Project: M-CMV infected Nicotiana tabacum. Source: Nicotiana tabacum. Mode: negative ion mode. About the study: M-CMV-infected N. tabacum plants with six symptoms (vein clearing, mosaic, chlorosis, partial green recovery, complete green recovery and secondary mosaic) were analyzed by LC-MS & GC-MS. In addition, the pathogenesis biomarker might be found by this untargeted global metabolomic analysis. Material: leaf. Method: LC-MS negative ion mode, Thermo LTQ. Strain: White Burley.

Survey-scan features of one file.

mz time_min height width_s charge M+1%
352.4 1.50 1.0e3 2 - -
335.2 1.51 5.0e3 1 1 18
293.1 1.51 4.0e3 2 - -
279.0 1.51 2.7e3 2 - -
242.2 1.51 1.2e3 5 - -
280.1 1.51 1.0e3 3 - -
307.0 1.51 9.8e2 3 - -
347.0 1.51 7.7e2 2 - -
497.5 1.51 7.5e2 3 - -
245.0 1.52 2.4e3 2 - -
188.1 1.52 1.5e3 2 - -
239.0 1.53 1.5e3 4 - -
323.1 1.53 1.0e3 4 - -
444.2 1.53 9.4e2 4 - -
296.2 1.53 8.9e2 2 - -
423.2 1.53 7.7e2 5 - -
515.3 1.53 3.6e3 2 1 24
367.2 1.53 3.6e3 2 1 23
267.1 1.53 2.2e3 3 - -
257.1 1.53 1.6e3 4 - -
111.1 1.54 2.0e3 8 - -
321.1 1.54 8.8e2 2 - -
501.2 1.55 4.2e3 2 1 22
343.0 1.55 2.7e3 2 - -
250.2 1.55 1.9e3 12 - -
351.1 1.55 8.0e2 5 - -
399.2 1.55 7.6e2 4 - -
727.3 1.57 2.5e3 2 1 41
222.1 1.57 2.4e3 8 - -
382.2 1.57 1.5e3 3 - -
221.0 1.57 1.2e3 6 - -
302.3 1.57 8.5e2 3 - -
236.1 1.57 8.2e2 7 - -
518.4 1.57 7.2e2 2 - -
430.9 1.58 3.6e3 2 - -
419.2 1.58 2.7e3 2 - -
469.0 1.58 1.3e3 2 1 32
370.9 1.58 9.9e2 3 - -
747.2 1.58 9.8e2 2 - -
295.1 1.58 1.2e3 3 - -
827.2 1.58 7.9e2 2 - -
375.2 1.58 7.3e2 3 - -
634.3 1.59 7.8e2 1 - -
179.9 1.60 5.5e3 2 - -
269.1 1.60 4.5e3 2 1 17
355.1 1.60 3.2e3 2 - -
172.1 1.60 2.9e3 2 - -
268.3 1.60 1.9e3 2 - -
304.9 1.60 1.6e3 2 - -
435.2 1.60 8.1e2 2 - -
316.8 1.60 7.0e2 3 - -
332.1 1.61 1.7e3 5 - -
176.1 1.61 1.3e3 13 - -
437.2 1.61 6.7e2 5 - -
167.1 1.62 4.7e3 2 - -
377.1 1.62 1.3e3 3 - -
363.2 1.62 7.1e2 4 - -
175.0 1.62 2.1e3 3 - -
217.1 1.62 1.9e3 2 - -
421.2 1.62 1.9e3 2 - -
282.0 1.63 4.6e3 2 - -
373.1 1.63 3.8e3 2 1 20
281.1 1.63 3.0e3 3 - -
380.2 1.63 2.5e3 1 1 26
257.1 1.63 2.1e3 2 - -
348.1 1.63 1.4e3 3 - -
402.5 1.63 7.8e2 2 - -
666.3 1.64 3.6e3 3 1 36
325.2 1.64 1.8e3 2 - -
196.0 1.64 8.7e2 5 - -
379.2 1.64 7.8e2 4 - -
316.2 1.64 6.9e2 13 - -
229.1 1.65 1.5e3 6 - -
278.8 1.65 1.2e3 5 - -
337.3 1.65 8.0e2 2 - -
443.4 1.66 1.3e3 3 1 39
110.1 1.66 1.2e3 6 - -
291.2 1.66 1.0e3 2 - -
367.2 1.66 2.9e3 2 - -
370.3 1.66 2.2e3 2 - -
424.2 1.67 1.7e3 3 1 38
418.5 1.67 1.4e3 2 - -
228.1 1.67 1.2e3 3 - -
420.3 1.67 1.0e3 2 - -
416.3 1.67 9.2e2 8 - -
395.1 1.67 7.5e2 10 - -
473.4 1.68 2.9e3 2 1 25
266.1 1.68 2.2e3 2 - -
351.1 1.68 1.7e3 5 - -
210.1 1.68 1.0e3 2 - -
309.1 1.69 5.2e3 2 1 23
132.2 1.69 4.2e3 18 - -
154.0 1.69 3.5e3 2 - -
267.1 1.69 1.4e3 3 - -
341.2 1.69 8.7e2 3 - -
218.3 1.69 7.6e2 7 - -
391.1 1.69 7.4e2 5 - -
505.1 1.69 7.0e2 2 1 46
405.1 1.69 6.8e2 6 - -
369.1 1.70 4.7e3 2 - -
430.1 1.70 2.5e3 2 - -
364.1 1.70 1.0e3 2 - -
344.1 1.70 8.4e2 2 - -
384.2 1.71 3.8e3 2 - -
304.3 1.71 1.4e3 2 - -
571.2 1.71 8.6e2 1 - -
361.2 1.71 7.3e2 6 - -
305.2 1.71 6.8e2 6 - -
367.1 1.71 3.7e3 2 1 28
433.1 1.71 1.7e3 2 1 37
529.2 1.71 1.5e3 2 1 26
352.1 1.72 1.9e3 4 - -
393.1 1.72 1.9e3 2 - -
373.2 1.72 1.7e3 5 - -
307.1 1.72 1.5e3 3 - -
272.2 1.72 7.1e2 3 - -
328.1 1.73 1.3e3 3 - -
488.4 1.73 1.1e3 2 - -
201.1 1.74 4.3e3 2 - -
666.3 1.74 2.4e3 2 1 38
260.6 1.74 8.2e2 5 - -
217.1 1.75 3.3e3 2 - -
464.3 1.75 1.5e3 2 - -
246.1 1.75 1.0e3 3 - -
430.4 1.75 1.0e3 3 - -
402.3 1.75 9.4e2 4 - -
333.2 1.75 8.4e2 2 - -
230.8 1.75 5.5e3 2 - -
243.1 1.75 3.1e3 2 - -
244.2 1.75 1.9e3 2 - -
429.2 1.75 1.8e3 3 - -
293.1 1.75 1.8e3 3 - -
206.1 1.75 8.3e2 7 - -
403.3 1.76 1.3e3 2 1 34
314.7 1.76 7.6e2 5 - -
337.2 1.77 1.4e3 2 1 32
222.2 1.78 2.6e3 2 - -
263.1 1.78 2.2e3 3 - -
447.3 1.78 2.0e3 6 - -
296.5 1.78 8.1e2 4 - -
233.1 1.79 1.4e3 2 - -
425.1 1.79 9.2e2 2 - -
296.2 1.79 7.7e2 4 - -
515.6 1.79 7.3e2 5 - -
262.2 1.80 1.9e3 2 - -
474.2 1.80 7.9e2 2 - -
398.1 1.80 7.6e2 2 - -
317.2 1.80 2.8e3 3 - -
318.5 1.80 1.9e3 7 - -
252.1 1.80 1.6e3 2 - -
245.0 1.80 1.1e3 15 - -
82.4 1.80 7.7e2 6 - -
251.2 1.81 5.2e3 2 - -
258.1 1.81 5.1e3 2 1 16
361.2 1.81 1.4e3 2 1 37
389.1 1.82 8.8e2 4 - -
327.1 1.83 1.0e3 3 - -
264.2 1.83 9.0e2 6 - -
292.4 1.83 7.2e2 4 - -
572.3 1.83 6.8e2 4 - -
111.1 1.84 2.8e3 16 - -
222.1 1.84 1.9e3 2 - -
386.4 1.84 1.0e3 4 - -
385.1 1.84 8.9e2 2 - -
387.2 1.84 1.5e3 3 - -
429.1 1.84 1.5e3 3 - -
319.5 1.85 9.0e2 2 - -
335.1 1.85 7.0e2 7 - -
381.3 1.86 1.3e3 3 - -
236.1 1.86 1.3e3 2 - -
420.8 1.86 8.4e2 3 - -
314.5 1.86 8.0e2 5 - -
220.2 1.86 7.3e2 5 - -
401.2 1.87 7.1e2 5 - -
285.0 1.88 1.9e3 2 - -
295.1 1.88 1.7e3 2 - -
433.1 1.89 5.4e3 3 1 19
155.0 1.89 3.8e3 2 - -
232.1 1.89 1.9e3 4 - -
311.2 1.89 1.4e3 2 1 31
393.0 1.89 7.7e2 3 - -
302.1 1.89 7.1e2 4 - -
345.1 1.89 4.2e3 2 1 20
329.2 1.89 2.8e3 2 - -
317.7 1.89 7.6e2 12 - -
405.3 1.89 7.4e2 2 - -
212.1 1.90 1.2e3 4 - -
278.9 1.91 3.8e3 2 - -
230.1 1.91 2.3e3 2 - -
315.2 1.91 1.9e3 2 1 25
243.1 1.91 1.8e3 3 - -
229.1 1.91 1.7e3 3 - -
399.3 1.91 1.7e3 3 1 33
452.2 1.91 1.6e3 2 - -
244.1 1.91 1.5e3 2 - -
384.2 1.91 1.5e3 2 - -
403.3 1.91 1.1e3 2 - -
289.9 1.91 1.0e3 3 - -
317.2 1.91 8.8e2 4 - -
398.5 1.91 8.1e2 2 - -
451.4 1.91 7.0e2 6 - -
342.1 1.92 2.5e3 1 - -
382.2 1.92 1.9e3 2 - -
240.0 1.92 1.7e3 2 - -
217.0 1.92 1.4e3 5 - -
233.1 1.92 1.4e3 3 - -
218.0 1.92 1.3e3 2 - -
383.2 1.92 1.3e3 2 - -
385.2 1.92 1.2e3 4 - -
343.1 1.92 1.2e3 2 - -
234.0 1.92 1.1e3 2 - -
303.9 1.92 9.5e2 4 - -
323.1 1.92 9.1e2 3 - -
274.2 1.92 8.0e2 2 - -
341.4 1.92 8.0e2 2 - -
347.2 1.92 7.1e2 2 - -
352.2 1.92 7.0e2 2 - -
554.4 1.92 6.8e2 2 - -
231.1 1.92 2.7e3 2 - -
289.1 1.92 1.5e3 2 - -
156.3 1.92 1.5e3 10 - -
228.1 1.92 1.3e3 5 - -
358.2 1.92 7.8e2 3 - -
458.4 1.92 7.6e2 2 - -
307.2 1.93 4.5e3 2 1 17
265.2 1.93 8.6e2 4 - -
222.1 1.94 4.6e3 3 - -
236.1 1.94 3.5e3 4 - -
369.0 1.94 2.0e3 2 - -
258.2 1.94 1.7e3 3 - -
248.0 1.94 1.5e3 2 - -
247.1 1.94 1.5e3 2 - -
306.1 1.94 1.4e3 2 - -
333.1 1.94 1.4e3 2 - -
225.9 1.94 1.3e3 4 - -
457.4 1.94 1.2e3 2 - -
210.0 1.94 1.1e3 3 - -
235.1 1.94 9.0e2 4 - -
270.3 1.95 2.3e3 4 - -
325.9 1.95 1.4e3 2 - -
260.2 1.95 8.8e2 5 - -
351.2 1.95 8.5e2 3 - -
370.1 1.95 8.4e2 2 - -
282.3 1.95 7.7e2 16 - -
532.3 1.95 7.5e2 3 - -
236.9 1.96 2.9e3 4 1 20
398.7 1.96 2.4e3 2 - -
551.2 1.96 2.2e3 2 1 27
357.2 1.96 1.0e3 2 - -
325.3 1.96 9.0e2 3 - -
208.1 1.96 1.2e3 2 - -
236.7 1.97 3.7e3 12 - -
111.1 1.97 1.9e3 3 - -
515.2 1.98 3.7e3 2 - -
335.2 1.98 2.0e3 2 - -
265.1 1.98 1.8e3 4 - -
419.2 1.98 8.8e2 3 - -
424.2 1.98 8.7e2 2 - -
331.1 1.99 3.0e3 2 - -
266.2 1.99 7.6e2 4 - -
388.7 2.00 7.0e2 3 - -
263.1 2.00 6.9e2 3 - -
319.4 2.00 8.8e2 6 - -
330.2 2.00 6.8e2 5 - -
504.2 2.01 3.8e3 2 1 24
132.1 2.01 3.0e3 4 - -
278.1 2.01 2.5e3 1 - -
251.2 2.01 2.4e3 4 - -
431.2 2.01 2.3e3 2 1 32
769.2 2.01 1.2e3 2 1 60
279.2 2.01 1.0e3 5 1 31
206.3 2.02 1.5e3 5 - -
401.2 2.02 1.4e3 3 - -
481.4 2.02 1.3e3 2 1 44
325.1 2.02 8.1e2 10 - -
352.9 2.03 2.8e3 2 1 15
160.2 2.03 1.3e3 7 - -
359.2 2.03 1.1e3 2 - -
400.4 2.03 1.1e3 4 - -
309.2 2.03 8.2e2 3 - -
551.4 2.03 7.0e2 3 - -
436.3 2.04 3.2e3 2 1 25
275.1 2.04 1.6e3 2 - -
295.0 2.04 1.5e3 3 - -
345.2 2.04 1.5e3 3 1 36
586.3 2.04 1.1e3 1 1 43
415.1 2.04 7.5e2 5 - -
445.3 2.05 1.0e3 3 1 46
528.2 2.05 8.2e2 4 - -
387.3 2.05 8.2e2 14 - -
371.3 2.05 1.1e3 3 - -
372.2 2.05 8.1e2 4 - -
250.4 2.06 2.0e3 15 - -
286.2 2.06 1.1e3 2 - -
261.0 2.06 6.8e2 8 - -
504.2 2.07 4.5e3 2 1 29
382.2 2.07 3.9e3 2 1 29
489.0 2.07 2.2e3 2 1 34
407.2 2.07 1.9e3 2 1 38
258.3 2.07 1.4e3 2 - -
292.4 2.07 1.0e3 3 - -
192.3 2.08 2.0e3 6 - -
403.2 2.08 1.3e3 3 1 38
319.9 2.08 8.5e2 4 - -
449.3 2.09 4.6e3 2 1 14
224.1 2.09 2.0e3 3 - -
156.1 2.09 1.1e3 6 - -
563.7 2.09 8.4e2 4 - -
411.2 2.09 1.5e3 3 - -
294.1 2.09 1.0e3 3 - -
395.4 2.09 7.6e2 4 - -
111.0 2.10 1.8e3 3 - -
236.1 2.10 1.1e3 3 - -
366.4 2.10 7.5e2 5 - -
506.3 2.11 9.0e2 4 - -
372.3 2.11 7.0e2 3 - -
289.1 2.12 2.8e3 2 - -
344.2 2.12 9.3e2 4 - -
287.0 2.12 7.8e2 3 - -
402.2 2.12 6.9e2 2 - -
182.0 2.13 2.9e3 2 - -
592.2 2.13 2.8e3 1 1 32
295.4 2.13 1.6e3 4 - -
315.1 2.13 1.4e3 3 - -
337.1 2.13 1.2e3 2 - -
267.0 2.13 1.0e3 6 - -
215.1 2.13 9.9e2 32 - -
296.3 2.13 6.9e2 3 - -
221.0 2.14 1.7e3 3 - -
565.4 2.14 7.8e2 3 - -
317.4 2.14 7.3e2 7 - -
595.3 2.14 1.1e3 1 - -
188.1 2.15 1.7e3 2 - -
272.3 2.15 1.6e3 3 - -
288.2 2.15 1.0e3 3 - -
231.2 2.16 2.1e3 3 - -
265.9 2.16 1.6e3 3 - -
532.4 2.16 1.4e3 3 - -
856.5 2.16 1.2e3 3 - -
370.1 2.16 1.1e3 2 - -
321.9 2.16 1.1e3 3 - -
895.4 2.16 1.0e3 3 1 72
202.1 2.16 9.6e2 10 - -
262.1 2.16 9.3e2 3 - -
429.1 2.16 8.5e2 5 - -
279.4 2.16 8.2e2 4 - -
330.2 2.16 7.9e2 4 - -
491.2 2.16 7.8e2 2 - -
503.2 2.16 7.5e2 4 - -
455.3 2.17 5.0e3 2 1 42
938.5 2.17 4.7e3 3 - -
308.0 2.17 3.7e3 3 1 31
647.3 2.17 3.5e3 2 - -
201.2 2.17 3.1e3 5 - -
244.1 2.17 2.9e3 2 - -
414.3 2.17 2.4e3 2 - -
246.1 2.17 1.3e3 3 - -
937.3 2.17 1.2e3 3 - -
478.9 2.17 1.2e3 4 - -
472.3 2.17 1.1e3 2 - -
268.1 2.17 1.1e3 5 - -
270.2 2.17 1.0e3 5 - -
515.5 2.17 9.8e2 2 - -
240.1 2.17 8.5e2 2 - -
263.1 2.17 8.3e2 4 - -
880.4 2.17 7.5e2 1 1 52
530.2 2.17 7.4e2 3 - -
438.4 2.17 3.2e3 3 - -
292.1 2.17 2.8e3 4 - -
872.8 2.17 2.3e3 2 1 50
454.3 2.17 2.2e3 4 - -
271.1 2.17 2.0e3 2 - -
516.7 2.17 2.0e3 3 - -
230.1 2.17 1.6e3 4 - -
248.1 2.17 1.4e3 3 - -
662.8 2.17 1.3e3 3 - -
446.3 2.17 1.2e3 2 - -
293.2 2.17 1.0e3 4 - -
621.7 2.17 8.0e2 4 - -
258.1 2.18 1.5e3 3 - -
307.3 2.18 1.4e3 3 - -
451.3 2.18 1.3e3 3 - -
321.1 2.18 1.1e3 3 - -
220.2 2.18 1.1e3 6 - -
509.2 2.18 9.9e2 2 - -
894.3 2.18 8.0e2 2 - -
301.9 2.19 3.0e3 3 1 34
412.1 2.19 1.4e3 2 - -
340.0 2.19 1.3e3 2 - -
249.1 2.19 1.3e3 10 - -
384.1 2.19 1.2e3 2 - -
278.0 2.19 7.3e2 8 - -
403.2 2.19 7.2e2 3 - -
434.3 2.20 7.9e2 2 - -
579.5 2.21 1.7e3 2 1 43
485.5 2.21 8.2e2 2 - -
429.3 2.21 7.7e2 3 - -
288.9 2.21 5.5e3 2 1 19
245.1 2.21 2.5e3 2 - -
386.2 2.21 1.3e3 2 - -
